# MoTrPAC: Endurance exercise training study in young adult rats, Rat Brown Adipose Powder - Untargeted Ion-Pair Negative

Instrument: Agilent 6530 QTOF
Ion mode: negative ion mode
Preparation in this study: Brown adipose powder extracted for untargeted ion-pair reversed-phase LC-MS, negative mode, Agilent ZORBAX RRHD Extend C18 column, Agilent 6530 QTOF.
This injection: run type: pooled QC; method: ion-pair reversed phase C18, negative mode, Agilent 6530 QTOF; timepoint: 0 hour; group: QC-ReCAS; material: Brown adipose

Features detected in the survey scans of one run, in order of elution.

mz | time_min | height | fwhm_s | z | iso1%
349.205 | 15.05 | 4.8e3 | 5 | - | -
943.508 | 15.05 | 4.7e3 | 5 | 1 | 38
1113.464 | 15.05 | 2.6e3 | 4 | 1 | 45
519.367 | 15.05 | 2.2e3 | 4 | - | -
342.202 | 15.05 | 2.1e3 | 11 | - | -
1176.163 | 15.07 | 5.6e3 | 7 | 1 | 45
447.215 | 15.07 | 3.6e3 | 5 | - | -
333.205 | 15.07 | 3.3e3 | 4 | - | -
336.179 | 15.07 | 2.8e3 | 4 | - | -
770.535 | 15.07 | 2.7e3 | 4 | - | -
1028.488 | 15.07 | 2.4e3 | 6 | 1 | 70
1198.444 | 15.07 | 2.0e3 | 5 | - | -
975.498 | 15.07 | 1.9e3 | 4 | - | -
526.459 | 15.07 | 1.9e3 | 5 | - | -
421.204 | 15.07 | 1.9e3 | 13 | - | -
594.133 | 15.09 | 6.7e3 | 12 | 1 | 25
764.088 | 15.09 | 5.5e3 | 12 | 1 | 25
483.273 | 15.09 | 3.5e3 | 6 | - | -
934.043 | 15.09 | 3.3e3 | 10 | - | -
1019.021 | 15.09 | 2.9e3 | 11 | 1 | 36
887.499 | 15.09 | 2.1e3 | 4 | - | -
526.294 | 15.10 | 7.5e3 | 5 | 1 | 31
679.110 | 15.10 | 6.1e3 | 12 | 1 | 28
611.273 | 15.10 | 2.7e3 | 4 | - | -
682.285 | 15.10 | 2.2e3 | 6 | - | -
484.277 | 15.10 | 2.1e3 | 11 | - | -
1103.999 | 15.10 | 2.1e3 | 13 | - | -
405.261 | 15.10 | 2.1e3 | 4 | - | -
628.362 | 15.12 | 3.5e3 | 6 | 1 | 47
271.227 | 15.12 | 2.9e3 | 6 | - | -
567.289 | 15.12 | 2.4e3 | 4 | - | -
570.328 | 15.12 | 2.1e3 | 12 | - | -
457.333 | 15.12 | 2.0e3 | 4 | - | -
452.278 | 15.14 | 4.7e3 | 6 | 1 | 33
834.532 | 15.14 | 3.3e3 | 7 | 1 | 57
636.352 | 15.14 | 3.0e3 | 6 | 1 | 32
595.385 | 15.14 | 2.9e3 | 5 | 1 | 48
1076.654 | 15.14 | 2.3e3 | 6 | 1 | 55
820.517 | 15.14 | 2.2e3 | 5 | 1 | 44
569.324 | 15.14 | 2.1e3 | 14 | - | -
919.512 | 15.14 | 1.9e3 | 6 | 1 | 62
1067.187 | 15.15 | 5.4e3 | 6 | - | -
573.423 | 15.15 | 5.4e3 | 5 | 1 | 48
1152.165 | 15.15 | 4.3e3 | 6 | 1 | 32
367.231 | 15.15 | 3.8e3 | 14 | 1 | 36
639.325 | 15.15 | 3.3e3 | 6 | - | -
1052.655 | 15.15 | 3.2e3 | 4 | - | -
457.401 | 15.15 | 3.2e3 | 6 | - | -
806.501 | 15.15 | 2.0e3 | 5 | - | -
607.262 | 15.17 | 3.8e3 | 6 | 1 | 34
473.231 | 15.17 | 3.6e3 | 4 | - | -
728.596 | 15.17 | 1.8e3 | 13 | - | -
911.764 | 15.19 | 7.2e3 | 12 | - | -
849.066 | 15.19 | 4.2e3 | 12 | 1 | 30
1166.697 | 15.19 | 3.9e3 | 12 | - | -
1188.978 | 15.19 | 1.9e3 | 10 | - | -
593.304 | 15.20 | 7.1e3 | 5 | 1 | 41
996.742 | 15.20 | 5.7e3 | 12 | - | -
1081.719 | 15.20 | 5.2e3 | 12 | - | -
401.899 | 15.22 | 7.2e3 | 14 | - | -
719.275 | 15.22 | 4.4e3 | 5 | - | -
483.128 | 15.22 | 3.7e3 | 5 | - | -
862.270 | 15.22 | 3.4e3 | 5 | - | -
458.350 | 15.22 | 2.9e3 | 5 | - | -
545.281 | 15.22 | 2.2e3 | 13 | - | -
868.064 | 15.22 | 2.0e3 | 12 | - | -
425.258 | 15.24 | 7.4e3 | 5 | 1 | 30
604.363 | 15.24 | 6.6e3 | 8 | - | -
716.257 | 15.24 | 5.3e3 | 5 | 1 | 35
801.234 | 15.24 | 4.6e3 | 5 | - | -
886.211 | 15.24 | 4.4e3 | 5 | - | -
563.271 | 15.24 | 3.8e3 | 3 | - | -
692.314 | 15.24 | 3.6e3 | 6 | 1 | 36
971.190 | 15.24 | 3.2e3 | 5 | - | -
804.252 | 15.24 | 3.0e3 | 6 | 1 | 33
1008.221 | 15.24 | 2.8e3 | 4 | - | -
947.245 | 15.24 | 2.5e3 | 5 | - | -
465.223 | 15.24 | 2.5e3 | 4 | - | -
889.229 | 15.24 | 2.4e3 | 5 | - | -
974.206 | 15.24 | 2.4e3 | 4 | - | -
648.249 | 15.24 | 2.2e3 | 4 | - | -
468.199 | 15.24 | 2.0e3 | 5 | - | -
1056.165 | 15.24 | 2.0e3 | 6 | - | -
1093.199 | 15.24 | 1.9e3 | 4 | - | -
713.353 | 15.24 | 1.8e3 | 5 | - | -
1144.161 | 15.24 | 1.8e3 | 5 | - | -
668.314 | 15.25 | 6.5e3 | 5 | - | -
469.284 | 15.25 | 6.3e3 | 5 | - | -
753.291 | 15.25 | 5.9e3 | 5 | 1 | 27
687.385 | 15.25 | 5.8e3 | 5 | 1 | 32
481.330 | 15.25 | 5.8e3 | 6 | 1 | 33
838.268 | 15.25 | 4.9e3 | 5 | - | -
923.247 | 15.25 | 3.1e3 | 5 | - | -
460.284 | 15.25 | 2.8e3 | 4 | - | -
566.501 | 15.25 | 2.8e3 | 4 | - | -
375.249 | 15.25 | 2.5e3 | 5 | - | -
528.474 | 15.27 | 3.8e3 | 8 | 1 | 36
513.312 | 15.27 | 3.4e3 | 5 | - | -
707.211 | 15.27 | 3.2e3 | 5 | - | -
601.424 | 15.27 | 2.9e3 | 4 | - | -
798.563 | 15.27 | 2.9e3 | 4 | - | -
1022.670 | 15.27 | 2.5e3 | 4 | - | -
607.511 | 15.27 | 2.1e3 | 4 | - | -
792.190 | 15.27 | 1.8e3 | 4 | - | -
537.255 | 15.29 | 6.6e3 | 5 | 1 | 27
796.549 | 15.29 | 4.9e3 | 4 | 1 | 41
444.198 | 15.29 | 4.8e3 | 5 | - | -
459.129 | 15.29 | 3.5e3 | 5 | 1 | 29
622.234 | 15.29 | 3.3e3 | 7 | - | -
441.223 | 15.29 | 3.3e3 | 5 | - | -
1019.651 | 15.29 | 2.2e3 | 7 | 1 | 57
387.274 | 15.29 | 2.0e3 | 5 | - | -
534.282 | 15.29 | 2.0e3 | 4 | - | -
1117.567 | 15.29 | 1.9e3 | 5 | 1 | 74
239.202 | 15.30 | 5.8e3 | 14 | - | -
857.527 | 15.30 | 5.5e3 | 4 | 1 | 50
854.553 | 15.30 | 5.2e3 | 4 | 1 | 39
724.301 | 15.30 | 4.0e3 | 6 | - | -
1032.587 | 15.30 | 3.4e3 | 5 | 1 | 62
530.303 | 15.30 | 2.4e3 | 7 | - | -
447.172 | 15.30 | 2.2e3 | 5 | - | -
718.356 | 15.30 | 1.9e3 | 5 | 1 | 35
821.520 | 15.30 | 1.9e3 | 9 | - | -
807.508 | 15.32 | 4.7e3 | 6 | 1 | 60
806.501 | 15.32 | 4.2e3 | 8 | - | -
804.537 | 15.32 | 4.2e3 | 5 | 1 | 39
540.332 | 15.32 | 4.0e3 | 9 | 1 | 40
143.991 | 15.32 | 3.7e3 | 9 | - | -
394.183 | 15.32 | 3.7e3 | 6 | - | -
391.208 | 15.32 | 3.6e3 | 5 | - | -
505.425 | 15.32 | 3.3e3 | 4 | - | -
721.326 | 15.32 | 3.0e3 | 7 | 1 | 38
353.217 | 15.32 | 2.9e3 | 12 | 1 | 30
352.244 | 15.32 | 2.6e3 | 42 | - | -
1134.655 | 15.32 | 2.3e3 | 5 | 1 | 62
792.484 | 15.32 | 2.0e3 | 8 | 1 | 56
477.391 | 15.34 | 6.3e3 | 4 | 1 | 32
381.247 | 15.34 | 3.6e3 | 10 | 1 | 39
409.113 | 15.34 | 2.7e3 | 6 | - | -
1045.665 | 15.35 | 5.2e3 | 5 | 1 | 52
820.517 | 15.35 | 3.3e3 | 9 | - | -
1152.624 | 15.35 | 2.8e3 | 5 | 1 | 49
477.289 | 15.35 | 2.7e3 | 8 | - | -
1067.649 | 15.35 | 2.5e3 | 6 | 1 | 70
891.480 | 15.35 | 2.0e3 | 10 | 1 | 62
461.290 | 15.35 | 2.0e3 | 6 | - | -
405.222 | 15.35 | 1.8e3 | 6 | - | -
619.317 | 15.37 | 6.9e3 | 6 | 1 | 35
321.209 | 15.37 | 5.2e3 | 10 | 1 | 27
814.257 | 15.37 | 3.4e3 | 9 | 1 | 25
484.363 | 15.37 | 3.2e3 | 8 | - | -
827.252 | 15.37 | 2.8e3 | 6 | - | -
487.340 | 15.37 | 2.3e3 | 6 | 1 | 36
401.265 | 15.37 | 2.2e3 | 5 | - | -
1023.485 | 15.37 | 2.1e3 | 10 | 1 | 55
600.329 | 15.37 | 1.9e3 | 7 | - | -
321.211 | 15.38 | 7.1e3 | 6 | 1 | 20
742.271 | 15.38 | 3.3e3 | 7 | - | -
973.625 | 15.38 | 3.1e3 | 5 | 1 | 68
1058.603 | 15.38 | 2.2e3 | 5 | - | -
1163.645 | 15.40 | 5.2e3 | 6 | 1 | 49
648.248 | 15.40 | 4.9e3 | 6 | - | -
733.227 | 15.40 | 4.6e3 | 6 | 1 | 26
363.221 | 15.40 | 2.7e3 | 5 | - | -
818.204 | 15.40 | 2.4e3 | 6 | - | -
601.347 | 15.40 | 2.1e3 | 7 | - | -
1104.684 | 15.42 | 5.5e3 | 5 | 1 | 70
437.291 | 15.42 | 5.5e3 | 5 | 1 | 32
528.311 | 15.42 | 4.5e3 | 6 | - | -
662.366 | 15.42 | 4.5e3 | 6 | 1 | 27
631.495 | 15.42 | 2.8e3 | 5 | - | -
903.181 | 15.42 | 2.3e3 | 6 | - | -
999.641 | 15.42 | 2.3e3 | 4 | 1 | 75
665.340 | 15.43 | 6.5e3 | 5 | - | -
1189.661 | 15.43 | 3.3e3 | 5 | 1 | 66
859.545 | 15.43 | 2.8e3 | 5 | 1 | 63
856.567 | 15.43 | 2.7e3 | 4 | - | -
566.347 | 15.43 | 2.6e3 | 8 | 1 | 52
805.631 | 15.43 | 2.6e3 | 7 | - | -
833.524 | 15.43 | 2.3e3 | 5 | - | -
115.921 | 15.43 | 2.0e3 | 38 | - | -
417.223 | 15.45 | 7.4e3 | 6 | 1 | 26
1178.178 | 15.45 | 6.2e3 | 7 | 1 | 35
729.384 | 15.45 | 6.1e3 | 6 | 1 | 50
611.426 | 15.45 | 5.3e3 | 5 | 1 | 32
423.174 | 15.45 | 4.2e3 | 5 | - | -
614.402 | 15.45 | 3.8e3 | 4 | 1 | 44
502.200 | 15.45 | 2.8e3 | 7 | - | -
543.449 | 15.45 | 2.2e3 | 5 | - | -
633.353 | 15.45 | 2.1e3 | 5 | 1 | 52
505.177 | 15.45 | 1.9e3 | 5 | - | -
395.248 | 15.47 | 7.2e3 | 5 | 1 | 29
279.233 | 15.47 | 4.0e3 | 6 | 1 | 28
685.442 | 15.47 | 2.4e3 | 5 | - | -
499.228 | 15.47 | 2.1e3 | 6 | - | -
688.417 | 15.47 | 2.0e3 | 5 | - | -
822.569 | 15.48 | 6.7e3 | 6 | 1 | 43
509.146 | 15.48 | 4.8e3 | 5 | - | -
494.212 | 15.48 | 3.8e3 | 5 | - | -
497.188 | 15.48 | 3.6e3 | 7 | - | -
607.493 | 15.50 | 4.3e3 | 4 | 1 | 46
444.308 | 15.50 | 2.1e3 | 5 | - | -
491.240 | 15.50 | 2.0e3 | 5 | - | -
439.274 | 15.52 | 5.3e3 | 6 | - | -
1194.163 | 15.52 | 3.9e3 | 6 | 1 | 52
681.324 | 15.52 | 3.7e3 | 5 | 1 | 34
640.349 | 15.52 | 2.1e3 | 5 | - | -
495.302 | 15.52 | 2.0e3 | 26 | - | -
389.309 | 15.53 | 6.5e3 | 54 | - | -
1024.208 | 15.53 | 6.4e3 | 6 | 1 | 36
1109.186 | 15.53 | 5.6e3 | 6 | 1 | 36
654.364 | 15.53 | 2.8e3 | 9 | 1 | 49
602.338 | 15.53 | 2.1e3 | 6 | - | -
653.453 | 15.53 | 1.8e3 | 6 | - | -
606.238 | 15.55 | 5.7e3 | 6 | - | -
691.216 | 15.55 | 5.0e3 | 6 | - | -
483.300 | 15.55 | 4.5e3 | 5 | - | -
776.194 | 15.55 | 4.1e3 | 6 | - | -
946.149 | 15.55 | 2.8e3 | 7 | - | -
861.172 | 15.55 | 2.8e3 | 6 | - | -
579.439 | 15.55 | 2.8e3 | 7 | - | -
424.391 | 15.55 | 2.3e3 | 4 | - | -
764.555 | 15.55 | 2.2e3 | 9 | - | -
1031.128 | 15.55 | 2.1e3 | 5 | - | -
491.329 | 15.55 | 1.9e3 | 9 | - | -
467.239 | 15.57 | 4.9e3 | 5 | 1 | 30
798.565 | 15.57 | 4.6e3 | 5 | 1 | 34
527.328 | 15.57 | 4.0e3 | 5 | 1 | 34
824.586 | 15.57 | 2.9e3 | 12 | 1 | 53
482.169 | 15.57 | 2.4e3 | 4 | - | -
485.144 | 15.58 | 6.6e3 | 5 | - | -
737.487 | 15.58 | 5.3e3 | 5 | 1 | 56
558.263 | 15.58 | 3.5e3 | 4 | - | -
538.351 | 15.58 | 3.3e3 | 6 | 1 | 39
714.432 | 15.58 | 3.2e3 | 3 | - | -
487.140 | 15.58 | 2.9e3 | 4 | - | -
711.457 | 15.58 | 2.4e3 | 4 | - | -
609.352 | 15.60 | 7.3e3 | 5 | 1 | 42
606.378 | 15.60 | 3.2e3 | 5 | - | -
694.331 | 15.60 | 1.8e3 | 4 | - | -
609.277 | 15.62 | 7.3e3 | 6 | 1 | 35
466.295 | 15.62 | 4.0e3 | 5 | 1 | 41
631.259 | 15.62 | 3.6e3 | 6 | - | -
716.237 | 15.62 | 3.6e3 | 6 | - | -
520.313 | 15.62 | 3.0e3 | 6 | - | -
801.214 | 15.62 | 3.0e3 | 5 | - | -
886.192 | 15.62 | 2.7e3 | 6 | - | -
971.171 | 15.62 | 2.2e3 | 5 | - | -
546.284 | 15.62 | 1.8e3 | 8 | - | -
656.315 | 15.63 | 6.0e3 | 7 | 1 | 29
741.292 | 15.63 | 4.7e3 | 6 | 1 | 41
723.375 | 15.63 | 1.8e3 | 9 | - | -
475.246 | 15.63 | 1.8e3 | 4 | - | -
826.269 | 15.65 | 7.3e3 | 7 | 1 | 35
911.247 | 15.65 | 6.4e3 | 7 | 1 | 35
774.565 | 15.65 | 5.4e3 | 6 | 1 | 54
547.277 | 15.65 | 4.9e3 | 7 | 1 | 35
996.224 | 15.65 | 4.8e3 | 7 | 1 | 37
717.233 | 15.65 | 4.4e3 | 7 | 1 | 25
1166.178 | 15.65 | 4.0e3 | 7 | 1 | 31
802.211 | 15.65 | 3.6e3 | 6 | 1 | 30
972.166 | 15.65 | 3.3e3 | 6 | - | -
887.188 | 15.65 | 2.8e3 | 7 | 1 | 41
650.369 | 15.65 | 2.3e3 | 8 | 1 | 39
1057.144 | 15.65 | 1.8e3 | 7 | - | -
965.681 | 15.67 | 6.4e3 | 5 | 1 | 49
748.436 | 15.67 | 6.2e3 | 5 | 1 | 34
528.217 | 15.67 | 4.5e3 | 7 | - | -
632.257 | 15.67 | 4.0e3 | 6 | 1 | 29
745.461 | 15.67 | 4.0e3 | 4 | 1 | 70
1081.203 | 15.67 | 4.0e3 | 7 | 1 | 40
525.242 | 15.67 | 3.9e3 | 5 | 1 | 27
868.064 | 15.67 | 3.6e3 | 32 | - | -
680.297 | 15.67 | 3.1e3 | 8 | 1 | 34
751.411 | 15.67 | 3.0e3 | 5 | 1 | 44
947.864 | 15.67 | 2.4e3 | 7 | 1 | 56
800.581 | 15.67 | 2.4e3 | 7 | 1 | 54
870.581 | 15.67 | 2.1e3 | 4 | 1 | 63
616.169 | 15.67 | 2.0e3 | 5 | - | -
613.194 | 15.67 | 2.0e3 | 5 | - | -
1142.121 | 15.67 | 1.8e3 | 7 | - | -
531.191 | 15.68 | 5.4e3 | 7 | 1 | 23
609.525 | 15.68 | 4.9e3 | 9 | 1 | 54
521.457 | 15.68 | 3.3e3 | 5 | - | -
379.158 | 15.68 | 3.3e3 | 5 | - | -
534.165 | 15.68 | 2.9e3 | 7 | - | -
494.328 | 15.68 | 2.4e3 | 12 | - | -
678.390 | 15.68 | 2.3e3 | 7 | 1 | 52
543.439 | 15.68 | 2.0e3 | 6 | 1 | 39
750.641 | 15.68 | 2.0e3 | 5 | - | -
533.396 | 15.68 | 1.8e3 | 7 | - | -
291.234 | 15.68 | 1.8e3 | 9 | - | -
736.057 | 15.70 | 2.9e3 | 18 | - | -
1039.232 | 15.70 | 1.8e3 | 20 | - | -
1122.997 | 15.72 | 2.8e3 | 29 | - | -
580.117 | 15.72 | 2.6e3 | 29 | - | -
458.169 | 15.72 | 1.8e3 | 9 | - | -
384.311 | 15.73 | 2.9e3 | 5 | - | -
750.072 | 15.73 | 1.8e3 | 34 | - | -
659.506 | 15.75 | 3.4e3 | 4 | - | -
802.597 | 15.75 | 3.3e3 | 6 | 1 | 43
499.203 | 15.75 | 2.8e3 | 6 | - | -
651.080 | 15.75 | 2.6e3 | 31 | - | -
496.228 | 15.75 | 2.5e3 | 5 | - | -
387.286 | 15.75 | 2.3e3 | 5 | - | -
835.049 | 15.75 | 2.1e3 | 30 | 1 | 30
791.291 | 15.75 | 2.1e3 | 5 | - | -
713.297 | 15.75 | 1.9e3 | 7 | - | -
968.231 | 15.75 | 1.8e3 | 6 | - | -
961.245 | 15.75 | 1.8e3 | 6 | - | -
540.366 | 15.77 | 5.6e3 | 7 | 1 | 38
852.610 | 15.77 | 5.4e3 | 5 | 1 | 49
706.311 | 15.77 | 4.6e3 | 4 | 1 | 40
798.274 | 15.77 | 2.8e3 | 6 | 1 | 43
511.159 | 15.77 | 2.7e3 | 6 | - | -
628.319 | 15.77 | 2.0e3 | 7 | - | -
876.266 | 15.77 | 1.8e3 | 5 | - | -
667.354 | 15.78 | 3.0e3 | 6 | 1 | 47
1108.717 | 15.78 | 2.8e3 | 5 | 1 | 46
619.472 | 15.78 | 2.3e3 | 4 | - | -
390.310 | 15.78 | 2.1e3 | 8 | - | -
547.472 | 15.78 | 2.1e3 | 5 | - | -
1180.194 | 15.80 | 6.3e3 | 9 | 1 | 36
472.241 | 15.80 | 2.5e3 | 8 | - | -
790.597 | 15.82 | 2.8e3 | 9 | - | -
495.298 | 15.82 | 2.2e3 | 9 | - | -
548.345 | 15.83 | 2.0e3 | 6 | - | -
602.351 | 15.85 | 2.1e3 | 5 | - | -
317.249 | 15.87 | 5.0e3 | 6 | 1 | 25
953.042 | 15.87 | 3.4e3 | 29 | - | -
566.383 | 15.87 | 3.4e3 | 6 | 1 | 36
481.124 | 15.87 | 2.7e3 | 39 | - | -
665.094 | 15.87 | 2.4e3 | 34 | - | -
610.373 | 15.87 | 2.1e3 | 7 | - | -
611.374 | 15.87 | 1.9e3 | 6 | 1 | 52
877.501 | 15.87 | 1.8e3 | 5 | 1 | 54
715.416 | 15.88 | 6.3e3 | 6 | 1 | 34
566.102 | 15.88 | 3.4e3 | 18 | - | -
712.438 | 15.88 | 1.9e3 | 6 | 1 | 57
920.027 | 15.88 | 1.8e3 | 11 | - | -
316.921 | 15.90 | 6.0e3 | 31 | - | -
250.145 | 15.90 | 3.9e3 | 5 | - | -
1038.019 | 15.90 | 3.2e3 | 27 | - | -
450.298 | 15.90 | 2.5e3 | 8 | - | -
403.289 | 15.90 | 1.9e3 | 5 | - | -
231.943 | 15.92 | 6.0e3 | 38 | - | -
141.017 | 15.92 | 3.0e3 | 17 | - | -
491.320 | 15.92 | 2.4e3 | 14 | - | -
487.160 | 15.92 | 2.3e3 | 4 | - | -
821.034 | 15.92 | 2.3e3 | 31 | - | -
906.012 | 15.92 | 2.2e3 | 19 | - | -
633.487 | 15.92 | 1.9e3 | 4 | - | -
1160.129 | 15.93 | 3.4e3 | 4 | - | -
574.332 | 15.93 | 3.3e3 | 6 | - | -
744.287 | 15.93 | 2.6e3 | 5 | - | -
820.220 | 15.95 | 7.1e3 | 4 | 1 | 39
905.197 | 15.95 | 6.4e3 | 4 | - | -
990.176 | 15.95 | 5.7e3 | 4 | - | -
283.264 | 15.95 | 4.9e3 | 11 | 1 | 22
1075.152 | 15.95 | 3.8e3 | 4 | - | -
828.612 | 15.97 | 6.2e3 | 9 | - | -
1088.652 | 15.97 | 4.9e3 | 6 | 1 | 56
562.312 | 15.97 | 4.3e3 | 6 | - | -
1173.629 | 15.97 | 4.2e3 | 4 | 1 | 49
562.357 | 15.97 | 3.7e3 | 7 | 1 | 36
835.549 | 15.97 | 3.6e3 | 5 | 1 | 52
1051.516 | 15.97 | 2.0e3 | 15 | - | -
143.991 | 15.98 | 3.6e3 | 14 | - | -
834.532 | 16.00 | 4.3e3 | 7 | - | -
568.361 | 16.00 | 3.9e3 | 8 | - | -
749.358 | 16.00 | 3.6e3 | 8 | 1 | 46
558.332 | 16.00 | 3.0e3 | 8 | - | -
1190.718 | 16.00 | 2.9e3 | 7 | 1 | 58
848.549 | 16.00 | 2.9e3 | 7 | - | -
746.385 | 16.00 | 2.5e3 | 5 | - | -
820.518 | 16.00 | 1.8e3 | 10 | 1 | 70
508.341 | 16.02 | 7.1e3 | 6 | 1 | 26
611.526 | 16.02 | 3.7e3 | 6 | - | -
878.628 | 16.02 | 3.2e3 | 4 | 1 | 53
293.249 | 16.03 | 6.0e3 | 7 | 1 | 22
829.615 | 16.03 | 3.3e3 | 9 | 1 | 31
1056.819 | 16.05 | 5.5e3 | 5 | 1 | 69
752.332 | 16.05 | 4.3e3 | 10 | 1 | 35
948.552 | 16.05 | 3.1e3 | 7 | 1 | 71
584.474 | 16.05 | 3.1e3 | 4 | - | -
398.176 | 16.05 | 2.7e3 | 7 | - | -
1138.823 | 16.05 | 2.6e3 | 4 | 1 | 49
414.358 | 16.05 | 2.5e3 | 6 | - | -
425.188 | 16.07 | 7.5e3 | 8 | 1 | 19
945.576 | 16.07 | 4.6e3 | 6 | 1 | 46
697.461 | 16.07 | 3.8e3 | 5 | 1 | 56
501.243 | 16.07 | 2.9e3 | 7 | - | -
942.602 | 16.07 | 2.7e3 | 7 | 1 | 66
837.310 | 16.07 | 2.1e3 | 9 | 1 | 45
1030.555 | 16.07 | 1.8e3 | 6 | 1 | 71
504.216 | 16.08 | 4.4e3 | 7 | 1 | 15
700.434 | 16.08 | 4.3e3 | 4 | 1 | 30
893.679 | 16.08 | 3.6e3 | 5 | 1 | 55
630.387 | 16.08 | 3.0e3 | 7 | - | -
507.190 | 16.08 | 2.8e3 | 7 | 1 | 36
